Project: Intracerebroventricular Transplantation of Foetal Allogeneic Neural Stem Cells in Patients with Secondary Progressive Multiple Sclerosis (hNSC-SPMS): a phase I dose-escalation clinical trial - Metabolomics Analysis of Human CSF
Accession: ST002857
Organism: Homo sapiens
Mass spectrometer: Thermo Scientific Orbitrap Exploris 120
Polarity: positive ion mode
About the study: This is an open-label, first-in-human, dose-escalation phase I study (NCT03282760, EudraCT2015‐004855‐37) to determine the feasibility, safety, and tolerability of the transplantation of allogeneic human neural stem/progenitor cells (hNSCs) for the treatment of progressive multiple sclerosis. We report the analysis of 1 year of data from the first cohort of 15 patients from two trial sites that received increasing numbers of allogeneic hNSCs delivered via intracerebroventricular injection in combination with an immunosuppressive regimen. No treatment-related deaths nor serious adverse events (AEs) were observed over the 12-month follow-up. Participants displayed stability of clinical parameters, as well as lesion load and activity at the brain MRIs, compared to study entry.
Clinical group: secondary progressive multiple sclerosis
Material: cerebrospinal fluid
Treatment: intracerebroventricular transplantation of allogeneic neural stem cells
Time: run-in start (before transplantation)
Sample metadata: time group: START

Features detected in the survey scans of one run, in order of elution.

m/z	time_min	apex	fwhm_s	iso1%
688.167	2.98	7.2e4	1	69
145.986	2.99	4.3e5	18	-
103.956	2.99	2.3e5	4	-
147.984	2.99	2.2e5	19	-
135.003	2.99	1.2e5	7	-
630.193	2.99	4.6e4	6	-
98.512	2.99	1.9e5	19	-
795.206	2.99	1.8e5	5	77
540.448	2.99	1.4e5	3	31
575.106	2.99	1.4e5	5	-
335.256	2.99	6.9e4	3	-
577.103	2.99	4.5e4	4	-
799.162	3.00	3.4e5	4	70
87.092	3.00	2.5e5	2	-
429.089	3.00	2.4e5	2	33
545.403	3.00	2.0e5	4	32
447.100	3.00	1.8e5	2	40
111.092	3.00	1.0e5	2	-
357.049	3.00	5.5e4	1	-
725.123	3.00	1.8e5	2	57
731.131	3.00	1.5e5	2	57
732.225	3.00	1.3e5	2	64
170.096	3.00	8.4e4	22	-
799.119	3.00	4.5e4	1	-
501.377	3.01	3.5e5	4	27
297.290	3.01	1.4e5	2	-
338.342	3.01	1.3e5	4	26
112.018	3.01	5.2e4	7	-
496.421	3.02	1.3e5	4	34
113.071	3.02	8.2e5	2	-
124.087	3.02	7.9e5	1	-
457.350	3.02	7.8e5	4	29
83.060	3.02	5.1e5	1	-
540.890	3.02	3.1e5	7	-
702.214	3.02	2.6e5	8	-
452.395	3.02	1.4e5	2	24
352.898	3.02	1.3e5	9	-
101.071	3.02	1.3e5	2	-
676.865	3.02	1.0e5	7	-
95.061	3.02	8.6e4	2	-
329.160	3.02	7.0e4	11	-
108.068	3.02	5.7e4	5	-
165.113	3.02	5.6e4	5	-
791.249	3.02	5.2e4	5	59
432.918	3.02	4.6e4	9	-
619.099	3.02	3.1e5	2	50
408.369	3.03	1.8e5	2	31
704.212	3.03	9.4e4	5	46
797.183	3.03	2.3e5	2	59
775.157	3.03	1.9e5	2	53
103.956	3.03	1.8e5	15	-
860.165	3.03	6.3e4	3	77
792.228	3.03	6.3e4	3	75
265.253	3.04	3.2e5	2	15
845.113	3.04	2.3e5	4	74
455.335	3.04	1.7e5	1	23
840.158	3.04	1.5e5	4	-
247.242	3.04	8.2e4	1	-
563.552	3.04	5.2e4	1	-
369.298	3.04	6.5e5	2	21
87.092	3.04	3.8e5	1	-
124.087	3.04	3.3e5	1	-
83.060	3.04	3.0e5	1	-
101.071	3.04	8.8e4	1	-
695.097	3.04	8.6e4	3	50
364.342	3.04	8.4e4	2	-
88.076	3.04	6.4e4	14	-
686.188	3.04	6.1e4	4	-
101.108	3.04	5.0e4	9	-
325.271	3.05	7.4e4	5	-
687.185	3.05	5.1e4	5	-
523.098	3.06	5.3e5	1	38
114.074	3.06	4.9e5	2	6
725.099	3.06	4.4e5	2	54
579.106	3.06	1.4e5	2	51
639.101	3.06	1.3e5	2	64
613.148	3.06	1.3e5	1	-
861.074	3.06	1.2e5	2	67
685.187	3.06	1.1e5	5	-
563.075	3.06	8.4e4	1	37
475.004	3.06	8.0e4	1	-
567.061	3.06	5.9e4	2	53
929.062	3.06	5.0e4	2	58
793.087	3.06	4.9e4	2	59
657.112	3.06	7.2e5	1	53
546.114	3.06	8.8e4	1	-
618.153	3.06	8.7e4	1	59
507.066	3.06	6.5e4	1	-
651.105	3.06	5.0e4	2	-
375.064	3.06	4.4e4	2	66
711.128	3.06	1.3e5	2	46
841.158	3.06	1.2e5	4	67
764.160	3.06	9.3e4	2	-
573.147	3.06	8.6e4	2	39
765.160	3.06	8.4e4	2	55
706.172	3.06	5.0e4	2	-
83.060	3.07	2.2e5	3	-
769.115	3.07	6.1e4	3	66
374.303	3.07	5.3e4	2	-
644.190	3.07	7.3e5	1	53
672.222	3.07	5.0e4	1	-
124.087	3.08	3.2e5	1	-
99.055	3.08	2.7e5	3	-
123.079	3.08	1.2e5	3	-
163.098	3.08	9.0e4	3	-
101.071	3.08	7.3e4	2	-
859.207	3.08	5.5e4	3	43
745.154	3.09	3.3e5	3	69
835.124	3.09	1.5e5	2	64
727.144	3.09	1.1e5	3	58
213.142	3.09	6.2e4	22	-
905.080	3.09	5.2e4	2	69
794.207	3.09	3.5e5	3	74
770.851	3.09	1.5e5	5	-
762.181	3.09	7.3e4	3	73
743.175	3.09	7.1e4	4	-
799.162	3.10	7.9e5	3	61
619.099	3.10	5.6e5	2	47
783.167	3.10	4.6e5	3	69
614.143	3.10	2.2e5	2	46
695.097	3.10	1.4e5	2	61
778.212	3.10	1.2e5	3	73
501.377	3.10	9.8e4	2	33
140.082	3.10	9.1e4	3	-
556.860	3.10	8.0e4	12	-
567.892	3.10	4.7e4	12	-
690.141	3.10	4.5e4	2	50
653.125	3.10	4.8e4	3	52
387.133	3.11	2.9e5	2	23
420.885	3.11	1.3e5	11	-
369.122	3.11	8.8e4	2	-
705.477	3.11	4.5e4	1	-
308.295	3.11	2.5e5	1	18
457.350	3.11	1.6e5	2	31
218.920	3.11	7.9e4	14	-
515.103	3.12	1.8e5	1	32
498.166	3.12	1.0e5	1	-
567.116	3.12	9.4e4	1	-
237.080	3.12	9.4e4	1	-
597.117	3.12	7.1e4	3	55
449.113	3.12	6.5e4	1	-
431.384	3.12	5.4e4	1	-
228.196	3.12	8.0e5	2	14
413.324	3.12	2.7e5	2	30
395.363	3.12	2.7e5	2	31
209.154	3.12	2.5e5	2	-
212.201	3.12	2.2e5	2	15
244.191	3.12	2.1e5	2	-
503.122	3.12	2.1e5	2	19
399.395	3.12	1.9e5	2	32
208.170	3.12	1.7e5	2	-
198.185	3.12	1.2e5	2	-
250.178	3.12	1.1e5	2	-
444.306	3.12	1.1e5	2	23
173.132	3.12	9.8e4	2	-
191.143	3.12	9.8e4	2	-
522.205	3.12	8.7e4	1	-
476.296	3.12	8.1e4	2	-
729.649	3.12	7.5e4	1	-
209.177	3.12	7.3e4	2	-
266.173	3.12	5.7e4	2	-
392.293	3.12	5.4e4	2	-
648.269	3.12	5.3e4	1	-
580.282	3.12	4.9e4	2	-
163.148	3.12	4.6e4	2	-
656.495	3.12	4.6e4	1	-
845.113	3.13	4.7e5	2	74
110.020	3.13	4.5e5	22	-
840.158	3.13	2.5e5	2	76
661.450	3.13	1.1e5	1	46
447.100	3.13	4.4e5	1	32
429.089	3.13	2.8e5	2	30
69.045	3.13	1.3e5	13	-
105.954	3.13	8.6e4	15	-
537.069	3.13	7.4e4	1	-
523.322	3.13	7.1e4	2	-
469.081	3.14	1.2e5	2	29
141.102	3.14	6.8e4	12	-
100.112	3.14	5.8e4	19	-
617.424	3.14	2.5e5	2	41
612.469	3.14	1.3e5	2	26
352.898	3.14	9.7e4	12	-
124.087	3.15	4.5e5	2	6
113.071	3.15	4.1e5	2	-
369.298	3.15	2.7e5	2	-
83.060	3.15	2.0e5	1	-
101.071	3.15	7.2e4	1	-
110.071	3.15	7.1e4	4	-
859.164	3.15	2.1e5	2	72
568.442	3.15	1.7e5	2	34
703.455	3.15	6.3e4	3	57
857.185	3.15	5.7e4	4	84
854.209	3.15	4.3e4	1	-
573.398	3.16	6.0e5	2	30
709.149	3.16	2.9e5	2	49
723.164	3.16	5.0e4	1	43
587.413	3.16	4.6e4	2	-
709.168	3.17	1.9e5	7	40
552.197	3.17	1.8e5	3	40
557.153	3.17	9.1e4	3	47
325.271	3.17	4.3e4	2	-
521.204	3.17	5.9e5	1	30
524.416	3.17	2.0e5	2	28
675.424	3.17	1.8e5	3	38
128.118	3.17	1.1e5	4	-
126.103	3.17	1.0e5	4	-
543.387	3.17	8.3e4	2	32
627.119	3.17	7.9e4	6	-
83.060	3.18	2.3e5	2	-
480.390	3.18	1.3e5	2	23
763.084	3.18	7.4e4	2	61
111.092	3.18	6.2e4	4	-
402.334	3.18	5.9e4	2	-
670.468	3.18	6.0e4	2	45
476.296	3.18	4.5e4	2	-
408.309	3.19	8.6e5	2	26
228.196	3.19	5.6e5	2	14
226.180	3.19	4.0e5	2	11
244.191	3.19	3.6e5	2	13
614.143	3.19	2.6e5	2	56
499.361	3.19	1.6e5	2	28
250.178	3.19	1.0e5	2	16
209.154	3.19	1.0e5	2	18
597.117	3.19	9.0e4	2	50
622.096	3.19	8.9e4	2	-
208.170	3.19	6.6e4	2	-
198.185	3.19	6.0e4	2	-
266.173	3.19	5.0e4	2	-
221.175	3.19	4.5e4	1	-
436.363	3.19	1.6e5	2	26
781.188	3.20	2.8e5	4	70
540.890	3.20	2.7e5	12	9
488.873	3.20	1.0e5	12	-
744.852	3.20	7.5e4	6	-
776.233	3.20	7.3e4	5	-
676.865	3.20	7.0e4	12	-
777.233	3.20	5.9e4	5	76
498.901	3.20	7.2e5	12	-
397.293	3.20	4.8e5	2	22
455.335	3.20	3.7e5	1	19
571.168	3.20	2.8e5	2	47
634.876	3.20	2.4e5	12	11
363.930	3.20	8.2e4	12	-
906.826	3.20	7.2e4	5	-
702.864	3.20	2.7e5	12	-
624.848	3.20	5.2e4	11	-
411.308	3.21	1.4e5	2	24
649.145	3.21	4.9e4	2	43
294.939	3.21	6.0e5	12	-
692.835	3.21	5.4e4	11	-
838.839	3.22	1.5e5	6	16
575.106	3.22	5.5e4	8	-
472.902	3.22	2.4e5	11	-
499.905	3.22	6.4e4	12	-
783.167	3.22	4.8e4	2	72
635.073	3.23	1.3e5	2	49
354.337	3.23	5.3e4	2	-
334.311	3.23	3.2e5	2	27
912.198	3.23	1.5e5	4	92
597.117	3.23	6.9e4	2	-
642.176	3.23	5.7e4	2	49
474.940	3.23	5.0e4	6	-
431.917	3.24	9.5e4	12	-
915.196	3.24	5.9e4	4	-
110.522	3.24	4.5e4	3	-
467.334	3.24	4.3e4	1	-
521.204	3.24	1.5e5	2	23
917.153	3.24	1.4e5	4	80
845.113	3.24	1.4e5	1	68
840.158	3.24	7.2e4	1	64
579.106	3.24	5.8e4	4	37
859.165	3.25	1.9e5	2	74
179.093	3.25	4.4e4	2	-
85.076	3.25	5.8e5	2	-
113.071	3.25	4.2e5	1	-
124.087	3.25	3.7e5	1	-
83.060	3.25	3.5e5	1	-
99.055	3.25	2.7e5	2	-
87.092	3.25	1.5e5	2	-
110.071	3.25	1.0e5	2	-
126.103	3.25	9.9e4	2	-
111.092	3.25	8.9e4	2	-
163.098	3.25	8.5e4	2	-
709.148	3.25	6.5e4	2	57
112.087	3.25	6.1e4	2	-
122.071	3.25	5.8e4	2	-
101.035	3.25	4.4e4	2	-
95.061	3.25	4.4e4	1	-
140.068	3.26	1.6e5	2	-
128.118	3.26	1.2e5	2	-
799.163	3.26	1.2e5	3	68
936.164	3.26	7.2e4	2	60
248.148	3.26	7.0e4	2	42
101.071	3.26	6.7e4	2	-
871.398	3.26	6.7e4	4	63
267.268	3.26	5.3e4	2	-
381.298	3.26	5.1e4	1	-
479.371	3.26	1.3e5	2	27
935.163	3.26	6.9e4	2	-
703.117	3.27	3.5e5	2	61
657.113	3.27	1.9e5	2	54
639.101	3.27	1.7e5	2	55
725.099	3.27	1.4e5	2	51
861.074	3.27	4.4e4	2	64
567.061	3.27	4.4e4	2	53
635.130	3.27	8.7e5	1	53
630.175	3.27	5.1e5	2	47
763.084	3.27	4.1e5	2	56
785.066	3.27	1.2e5	2	51
655.104	3.27	1.1e5	2	-
717.079	3.27	9.0e4	2	56
783.167	3.28	2.9e5	2	66
334.311	3.28	2.0e5	2	24
656.104	3.28	7.3e4	1	-
778.212	3.28	6.9e4	2	66
596.138	3.28	5.5e4	3	-
718.173	3.28	4.6e4	1	-
124.087	3.28	4.7e5	1	-
83.061	3.28	3.5e5	1	-
87.092	3.28	1.7e5	1	-
404.236	3.28	1.2e5	22	-
101.071	3.28	7.5e4	1	-
715.154	3.28	5.5e4	2	62
165.113	3.28	5.4e4	1	-
166.097	3.28	5.2e4	2	-
113.071	3.29	5.8e5	1	-
663.140	3.29	1.0e5	1	62
664.286	3.29	3.0e5	2	59
121.966	3.29	2.2e5	3	-
431.917	3.29	9.4e4	2	-
744.852	3.29	6.7e4	1	-
556.860	3.29	5.4e4	1	-
521.204	3.29	4.9e4	1	-
153.139	3.30	5.3e4	1	-
845.113	3.30	7.9e4	1	-
659.127	3.31	2.9e5	2	-
158.413	3.31	1.8e5	2	-
704.136	3.32	6.9e5	3	26
617.120	3.32	6.8e5	3	-
769.126	3.32	6.6e5	3	52
308.026	3.32	4.7e5	2	-
299.062	3.32	4.5e5	2	-
225.043	3.32	3.2e5	2	-
770.851	3.32	2.7e5	10	-
167.055	3.32	2.6e5	2	-
207.031	3.32	2.5e5	1	-
249.059	3.32	1.7e5	3	-
299.079	3.32	1.2e5	3	-
429.089	3.32	3.6e5	2	41
149.045	3.32	3.3e5	2	-
243.071	3.32	2.6e5	1	-
603.104	3.32	2.2e5	1	-
322.078	3.32	2.1e5	3	-
281.052	3.32	2.0e5	2	-
298.082	3.32	1.8e5	2	-
382.044	3.32	1.5e5	2	-
745.167	3.32	1.0e5	2	-
618.127	3.33	6.3e5	2	61
597.136	3.33	1.4e5	2	-
597.153	3.33	6.0e5	2	25
651.123	3.33	5.3e5	2	48
358.066	3.33	1.4e5	3	-
79.029	3.33	1.2e5	3	-
654.211	3.33	5.3e5	3	68
615.163	3.33	3.0e5	2	-
691.110	3.33	2.3e5	3	-
658.131	3.34	7.1e5	3	-
264.090	3.34	3.6e5	2	-
771.124	3.34	2.6e5	3	-
242.074	3.34	2.4e5	3	-
123.964	3.34	1.4e5	2	-
449.114	3.34	1.4e5	2	-
130.159	3.34	1.3e5	3	-
447.100	3.35	1.5e5	1	-
174.128	3.35	1.4e5	2	-
69.045	3.35	1.3e5	2	-
503.108	3.35	6.5e4	1	-
702.214	3.35	6.6e5	2	65
114.074	3.35	4.5e5	1	-
595.138	3.35	3.2e5	2	-
667.177	3.35	2.7e5	3	63
912.197	3.35	2.7e5	2	92
89.507	3.35	1.7e5	1	-
520.139	3.35	1.3e5	3	-
158.096	3.35	8.6e4	2	-
88.076	3.35	7.1e4	2	-
480.157	3.35	6.9e4	2	-
618.120	3.35	6.3e4	1	-
80.050	3.36	6.0e5	2	-
554.176	3.36	5.1e5	2	-
775.157	3.36	3.2e5	1	58
917.153	3.36	1.9e5	2	78
562.128	3.36	1.5e5	21	-
743.175	3.36	9.8e4	2	-
729.151	3.36	7.5e4	1	-
213.142	3.36	7.2e4	1	-
688.162	3.36	5.0e4	2	-
860.130	3.36	4.4e4	2	-
147.984	3.36	9.7e4	2	-
653.125	3.36	7.7e4	2	45
